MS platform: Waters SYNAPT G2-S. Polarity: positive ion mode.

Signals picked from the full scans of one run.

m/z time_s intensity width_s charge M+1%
259.1515 100 3.0e3 15 - -
217.1223 100 2.9e3 11 - -
371.0479 100 2.7e3 12 - -
223.1128 100 2.7e3 11 - -
245.2080 100 2.7e3 13 - -
249.1664 100 2.6e3 7 - -
121.0499 100 2.6e3 16 - -
263.1475 100 2.5e3 9 - -
261.1312 100 2.5e3 9 - -
315.1616 100 2.5e3 12 - -
305.1973 100 2.4e3 7 - -
365.3054 100 2.3e3 12 - -
437.2716 100 2.3e3 9 - -
332.3582 100 2.3e3 25 - -
275.1837 100 2.3e3 15 - -
323.1518 100 2.3e3 8 - -
309.2305 100 2.1e3 10 - -
143.0485 100 2.0e3 10 - -
315.2188 100 2.0e3 7 - -
381.1099 100 1.8e3 9 - -
233.0983 100 1.8e3 7 - -
453.2456 100 1.7e3 12 - -
271.1887 100 1.7e3 9 - -
203.0703 100 1.7e3 7 - -
293.2324 100 1.7e3 15 - -
335.0876 103 9.5e3 11 - -
139.0620 103 5.2e3 16 - -
351.0624 103 4.7e3 10 - -
413.2976 103 4.6e3 10 - -
237.1657 103 4.6e3 10 - -
265.1630 103 4.0e3 9 - -
156.0896 103 3.9e3 10 - -
261.1670 103 3.9e3 10 - -
141.0340 103 3.8e3 16 - -
321.2660 103 3.3e3 12 - -
209.1714 103 3.3e3 11 - -
229.1596 103 2.9e3 10 - -
360.3518 103 2.7e3 11 - -
335.1532 103 2.7e3 12 - -
175.0317 103 2.3e3 10 - -
267.1819 103 2.3e3 12 - -
283.1906 103 2.2e3 12 - -
295.2174 103 2.2e3 12 - -
275.1482 103 2.1e3 10 - -
294.2645 103 1.9e3 11 - -
331.2158 103 1.8e3 6 - -
209.1324 103 1.7e3 12 - -
128.9968 103 1.6e3 16 - -
481.3021 103 1.6e3 12 - -
226.1702 106 1.8e3 12 - -
333.0891 120 8.0e4 6 1 13
251.1823 120 2.6e4 4 1 13
311.1056 120 1.9e4 4 1 12
219.1536 120 9.8e3 6 1 13
225.1670 120 7.1e3 7 - -
213.1272 120 5.9e3 5 - -
337.1320 120 4.7e3 5 - -
301.0983 120 4.0e3 8 - -
235.1880 120 3.9e3 5 - -
181.0986 120 3.7e3 8 - -
279.1157 120 2.8e3 9 - -
237.1303 120 2.3e3 5 - -
237.1648 120 2.2e3 6 - -
301.1647 120 2.0e3 9 - -
156.0891 120 1.6e3 4 - -
252.1866 123 2.5e3 10 - -
349.0643 134 3.6e4 12 - -
279.1792 134 1.4e4 13 - -
337.1315 134 1.1e4 12 - -
235.1492 134 7.1e3 16 - -
248.1538 134 5.4e3 10 - -
365.1349 134 5.3e3 10 - -
141.0339 134 3.9e3 13 - -
413.2984 134 3.9e3 14 - -
245.0975 134 3.5e3 10 - -
321.2659 134 3.4e3 13 - -
337.1836 134 3.4e3 9 - -
275.1834 134 2.5e3 13 - -
217.1217 134 2.2e3 11 - -
221.1699 134 2.1e3 10 - -
315.1603 134 2.1e3 10 1 27
261.1498 134 1.8e3 7 - -
323.1503 134 1.7e3 13 - -
139.0619 135 3.2e3 7 - -
333.0894 137 1.9e5 7 1 14
251.1822 137 5.9e4 9 1 13
247.1504 137 4.2e4 9 - -
311.1056 137 4.1e4 9 - -
219.1535 137 2.2e4 14 1 15
225.1666 137 1.5e4 8 1 10
213.1269 137 1.1e4 11 1 10
291.1795 137 1.0e4 9 1 15
235.1882 137 9.7e3 11 1 16
301.0995 137 8.7e3 12 - -
307.1759 137 7.6e3 10 1 20
355.0735 137 7.5e3 14 - -
277.1634 137 7.2e3 19 - -
181.0984 137 7.2e3 10 - -
279.1155 137 5.8e3 10 1 16
441.3335 137 5.5e3 9 - -
237.1297 137 5.3e3 11 - -
237.1657 137 5.1e3 9 - -
301.1652 137 4.8e3 9 - -
347.2108 137 4.8e3 10 - -
351.0622 137 4.7e3 11 - -
183.1145 137 4.1e3 13 - -
209.0955 137 3.9e3 9 - -
315.1831 137 3.8e3 13 - -
156.0894 137 3.7e3 12 - -
223.1127 137 3.5e3 10 - -
245.2079 137 3.2e3 13 - -
209.1703 137 3.0e3 9 - -
267.1572 137 2.9e3 13 - -
331.2147 137 2.7e3 10 - -
360.3516 137 2.7e3 12 - -
313.1025 137 2.7e3 7 - -
349.2117 137 2.4e3 8 - -
267.1797 137 2.4e3 7 - -
305.1980 137 2.4e3 9 - -
283.1900 137 2.3e3 11 - -
263.1469 137 2.3e3 13 - -
277.2358 137 2.0e3 10 - -
135.0143 137 2.0e3 13 - -
315.2193 137 2.0e3 8 - -
175.0322 137 1.9e3 13 - -
253.1625 137 1.9e3 8 - -
305.2689 137 1.9e3 13 - -
294.2639 137 1.9e3 12 - -
275.1479 137 1.9e3 13 - -
221.1345 137 1.8e3 9 - -
233.0961 137 1.8e3 13 - -
209.1318 137 1.8e3 10 - -
143.0482 137 1.7e3 9 - -
275.2197 137 1.6e3 10 - -
207.1527 137 1.6e3 13 - -
273.1690 137 1.6e3 10 - -
211.1120 140 2.2e3 10 - -
337.1316 150 1.2e4 13 1 16
291.1803 150 1.1e4 10 - -
252.1855 150 8.1e3 13 - -
235.1499 150 7.6e3 13 - -
248.1539 150 6.3e3 13 - -
351.0631 150 4.9e3 11 - -
265.1627 150 4.3e3 11 - -
333.1944 150 3.7e3 13 - -
245.2074 150 3.1e3 13 - -
261.1523 150 2.7e3 11 - -
275.2213 150 1.9e3 14 - -
469.3543 150 1.7e3 7 - -
261.2041 150 1.7e3 9 - -
333.0895 153 2.1e5 6 1 14
251.1821 153 6.4e4 11 - -
247.1504 153 4.6e4 7 - -
311.1059 153 3.7e4 9 1 17
349.0644 153 3.7e4 6 1 14
219.1536 153 2.3e4 11 - -
299.1859 153 1.6e4 14 - -
213.1271 153 1.4e4 10 1 12
225.1668 153 1.4e4 12 - -
301.0992 153 1.1e4 6 - -
355.0731 153 9.9e3 10 - -
257.1719 153 9.5e3 12 - -
235.1884 153 8.2e3 10 1 17
277.1630 153 8.0e3 10 - -
365.1346 153 5.9e3 10 - -
237.1295 153 5.8e3 12 1 9
441.3326 153 5.6e3 11 - -
347.2104 153 5.4e3 10 - -
245.0985 153 5.3e3 10 - -
413.2982 153 4.6e3 9 - -
156.0894 153 4.5e3 12 - -
315.1820 153 3.9e3 12 - -
209.0954 153 3.8e3 10 - -
231.1551 153 3.7e3 13 - -
273.2412 153 3.5e3 9 - -
267.1573 153 3.5e3 14 - -
259.1520 153 3.4e3 9 - -
209.1703 153 3.4e3 8 - -
323.1513 153 3.3e3 11 - -
360.3529 153 2.9e3 11 - -
280.1831 153 2.8e3 11 - -
217.1223 153 2.8e3 10 - -
263.1484 153 2.7e3 9 - -
275.1834 153 2.7e3 10 - -
331.2154 153 2.7e3 10 1 21
231.0780 153 2.6e3 12 - -
211.1114 153 2.6e3 10 - -
303.2544 153 2.2e3 11 - -
294.2639 153 2.2e3 8 - -
140.0797 153 2.1e3 14 - -
315.2185 153 1.9e3 12 - -
233.0959 153 1.9e3 13 - -
305.2695 153 1.9e3 8 - -
333.3024 153 1.9e3 11 - -
253.1626 153 1.8e3 11 - -
275.1466 153 1.7e3 12 - -
336.0901 153 1.7e3 9 - -
223.1495 153 1.6e3 9 - -
279.1790 156 1.5e4 9 - -
181.0987 156 7.7e3 11 - -
139.0619 156 4.1e3 9 - -
135.0143 156 3.2e3 4 - -
315.1621 156 3.1e3 11 - -
283.1898 156 2.9e3 8 - -
305.1965 156 1.9e3 11 - -
121.0498 156 1.9e3 9 - -
333.0895 162 1.8e5 6 1 17
251.1822 162 5.5e4 5 - -
247.1505 162 4.7e4 20 - -
311.1056 162 3.5e4 6 1 17
219.1537 162 2.0e4 6 - -
225.1670 162 1.3e4 6 - -
213.1272 162 1.2e4 5 - -
337.1315 162 1.1e4 5 - -
301.0995 162 8.5e3 6 - -
257.1719 162 8.0e3 6 - -
277.1632 162 7.7e3 5 - -
181.0986 162 7.0e3 6 - -
235.1495 162 5.9e3 5 - -
237.1299 162 4.8e3 5 - -
245.0985 162 4.7e3 6 - -
351.0623 162 4.7e3 5 - -
365.1354 162 4.5e3 7 - -
315.1821 162 4.5e3 20 - -
139.0617 162 3.8e3 5 - -
209.0956 162 3.7e3 7 - -
209.1708 162 3.5e3 7 - -
223.1119 162 3.2e3 5 - -
261.1674 162 3.0e3 6 - -
273.2403 162 2.9e3 5 - -
245.2082 162 2.9e3 6 - -
267.1567 162 2.9e3 6 - -
249.1652 162 2.7e3 8 - -
259.1516 162 2.4e3 7 - -
141.0341 162 2.3e3 5 - -
275.1840 162 2.3e3 5 - -
135.0142 162 2.1e3 6 - -
211.1120 162 2.1e3 5 - -
121.0498 162 2.1e3 6 - -
360.3533 162 1.7e3 6 - -
140.0801 162 1.7e3 5 - -
295.1749 162 1.7e3 4 - -
225.1667 169 1.5e4 12 - -
355.0732 169 1.0e4 14 - -
252.1856 169 9.2e3 14 - -
248.1542 169 7.3e3 14 - -
301.1646 169 5.8e3 11 - -
333.0896 172 2.1e5 12 - -
251.1823 172 6.4e4 12 - -
349.0644 172 4.5e4 16 - -
219.1536 172 2.3e4 13 - -
301.0996 172 1.2e4 11 - -
181.0986 172 9.3e3 12 - -
307.1760 172 9.2e3 26 1 18
235.1498 172 7.9e3 12 - -
245.0979 172 5.3e3 12 - -
237.1654 172 5.3e3 16 - -
279.1157 172 5.2e3 9 - -
413.2989 172 5.2e3 15 - -
265.1628 172 4.9e3 12 - -
283.1900 172 3.1e3 12 - -
305.2696 172 2.7e3 12 - -
121.0498 172 2.6e3 12 - -
294.2650 172 2.4e3 12 - -
211.1118 172 2.3e3 10 - -
277.2357 172 2.2e3 14 - -
265.1263 172 2.1e3 7 - -
150.9894 172 2.0e3 10 - -
381.1103 172 2.0e3 9 - -
247.1870 172 2.0e3 8 - -
259.2239 172 1.9e3 11 - -
236.1917 172 1.9e3 10 - -
258.1751 172 1.9e3 12 - -
317.1979 172 1.9e3 13 - -
223.1489 172 1.8e3 10 - -
331.1789 172 1.7e3 7 - -
299.1857 175 1.6e4 20 1 17
279.1792 175 1.5e4 14 - -
347.2108 175 6.1e3 12 - -
237.1291 175 5.8e3 10 - -
139.0621 175 5.0e3 10 - -
231.1544 175 4.2e3 13 - -
220.1571 175 4.0e3 12 - -
156.0896 175 4.0e3 12 - -
337.1836 175 3.9e3 12 - -
321.2662 175 3.9e3 14 - -
217.1221 175 3.5e3 8 - -
261.1526 175 3.3e3 12 - -
231.0782 175 3.0e3 6 - -
239.1085 175 2.9e3 12 - -
292.1843 175 2.2e3 8 - -
164.1421 175 2.2e3 12 - -
249.2037 175 2.1e3 13 - -
315.2176 175 1.9e3 10 - -
356.0762 175 1.8e3 8 - -
429.2736 175 1.8e3 10 - -
265.2003 175 1.6e3 9 - -
214.1309 175 1.6e3 10 - -
350.0672 179 7.6e3 25 - -
351.0621 179 5.9e3 15 - -
267.1571 179 4.4e3 12 - -
349.2122 179 2.7e3 9 - -
277.1277 179 2.2e3 17 - -
313.1016 179 2.0e3 9 - -
393.2409 179 1.7e3 15 - -
333.0896 184 1.9e5 3 1 14
251.1822 184 5.8e4 3 1 15
247.1506 184 4.4e4 3 1 13
311.1059 184 3.9e4 17 - -
349.0647 184 3.4e4 3 - -
219.1536 184 2.3e4 3 - -
213.1275 184 1.3e4 3 - -
279.1794 184 1.3e4 3 - -
291.1801 184 1.1e4 27 - -
301.0996 184 1.1e4 3 - -
337.1318 184 1.0e4 8 - -
355.0734 184 1.0e4 6 - -
181.0988 184 7.9e3 7 - -
235.1498 184 7.9e3 3 - -
235.1886 184 7.7e3 3 - -
365.1348 184 6.0e3 3 - -
279.1159 184 5.0e3 3 - -
139.0616 184 4.4e3 7 - -
209.0955 184 3.9e3 6 - -
321.2659 184 3.5e3 6 - -
267.1573 184 3.4e3 11 - -
229.1594 184 3.0e3 3 - -
156.0897 184 3.0e3 3 - -
135.0140 184 2.9e3 6 - -
275.1838 184 2.8e3 22 - -
249.1670 184 2.5e3 8 - -
211.1122 184 2.3e3 7 - -
313.1018 184 2.1e3 7 - -
233.0970 184 1.9e3 11 - -
121.0497 184 1.8e3 3 - -
333.0897 197 1.7e5 5 1 15
251.1820 197 5.6e4 3 1 15
247.1505 197 3.9e4 5 1 14
349.0644 197 3.6e4 5 1 19
311.1060 197 3.1e4 15 - -
219.1535 197 2.2e4 5 - -
279.1793 197 1.3e4 9 - -
213.1273 197 1.2e4 6 - -
299.1856 197 1.2e4 3 1 20
337.1321 197 1.1e4 5 - -
291.1803 197 1.1e4 5 - -
301.0997 197 1.0e4 5 1 25
235.1890 197 8.0e3 5 - -
181.0987 197 7.6e3 3 - -
365.1345 197 7.4e3 10 - -
277.1632 197 7.0e3 5 - -
235.1497 197 5.5e3 3 - -
245.0982 197 5.3e3 21 - -
279.1165 197 4.5e3 5 - -
139.0621 197 4.2e3 3 - -
209.0962 197 3.9e3 15 - -
371.0484 197 3.5e3 13 - -
217.1222 197 2.7e3 5 - -
313.1035 197 2.5e3 2 - -
303.2545 197 2.1e3 4 - -
281.1961 197 2.0e3 9 - -
293.2325 197 1.7e3 5 - -
305.1989 197 1.7e3 8 - -
333.0897 203 2.0e5 4 - -
251.1823 203 6.3e4 10 - -
349.0645 203 4.3e4 9 - -
299.1858 203 1.5e4 11 - -
365.1346 203 1.4e4 7 - -
337.1317 203 1.3e4 9 - -
335.0879 203 1.2e4 7 - -
301.0993 203 1.2e4 7 - -
257.1720 203 9.0e3 22 1 24
277.1636 203 8.6e3 10 - -
139.0619 203 6.2e3 10 - -
301.1651 203 5.3e3 15 - -
261.1519 203 5.0e3 11 - -
305.1835 203 4.9e3 13 - -
413.2995 203 4.9e3 12 - -
312.1077 203 4.7e3 17 - -
135.0142 203 4.6e3 10 - -
183.1143 203 4.4e3 9 - -
217.1223 203 4.3e3 9 - -
237.1291 203 4.2e3 21 - -
337.1839 203 4.1e3 12 - -
231.1545 203 4.1e3 6 - -
315.1821 203 4.0e3 11 - -
365.3063 203 3.6e3 12 - -
381.1091 203 3.5e3 10 - -
393.2379 203 3.3e3 9 - -
309.2399 203 3.1e3 8 - -
365.1852 203 2.9e3 6 - -
211.1121 203 2.9e3 9 - -
277.1264 203 2.8e3 13 - -
164.1422 203 2.7e3 10 - -
229.1594 203 2.7e3 11 - -
457.3073 203 2.4e3 9 - -
295.1747 203 2.2e3 17 - -
294.2666 203 2.2e3 6 - -
150.9893 203 2.2e3 14 - -
249.2033 203 2.1e3 13 - -
